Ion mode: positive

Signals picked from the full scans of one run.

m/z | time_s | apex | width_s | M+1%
1217.228 | 228 | 3.8e1 | 3 | -
651.115 | 228 | 1.3e1 | 5 | -
724.050 | 228 | 1.8e1 | 5 | -
110.019 | 229 | 1.1e1 | 3 | -
177.057 | 229 | 2.6e1 | 4 | -
473.256 | 230 | 3.4e1 | 2 | -
111.021 | 230 | 2.1e1 | 4 | -
561.130 | 230 | 1.2e1 | 6 | -
728.207 | 230 | 3.3e1 | 4 | -
128.954 | 230 | 1.9e1 | 3 | -
351.171 | 231 | 2.6e1 | 4 | -
614.154 | 231 | 5.4e1 | 6 | -
113.964 | 231 | 3.0e1 | 7 | -
600.117 | 232 | 5.4e1 | 5 | -
1199.232 | 232 | 4.9e1 | 4 | -
302.213 | 232 | 2.8e1 | 4 | -
618.071 | 233 | 3.9e1 | 4 | -
1131.312 | 233 | 3.8e1 | 2 | -
432.253 | 233 | 1.2e1 | 5 | -
1176.334 | 234 | 2.6e1 | 3 | -
667.097 | 235 | 4.9e1 | 4 | -
1245.282 | 235 | 2.1e1 | 3 | -
448.092 | 235 | 1.8e1 | 3 | -
447.099 | 235 | 4.4e1 | 4 | -
1834.497 | 235 | 2.8e1 | 2 | -
1224.313 | 235 | 2.5e1 | 3 | -
1273.240 | 235 | 2.2e1 | 3 | -
666.097 | 236 | 5.0e1 | 5 | -
667.082 | 236 | 4.4e1 | 5 | -
649.121 | 236 | 3.1e1 | 3 | -
545.028 | 236 | 3.0e1 | 4 | -
634.151 | 236 | 1.3e1 | 3 | -
333.042 | 236 | 2.7e1 | 3 | -
102.093 | 237 | 2.0e1 | 9 | -
111.024 | 238 | 2.8e1 | 6 | -
128.959 | 239 | 2.8e1 | 4 | -
141.960 | 240 | 6.0e1 | 7 | -
158.964 | 240 | 5.0e1 | 6 | -
632.308 | 240 | 2.8e1 | 2 | 104
115.964 | 240 | 1.2e1 | 7 | -
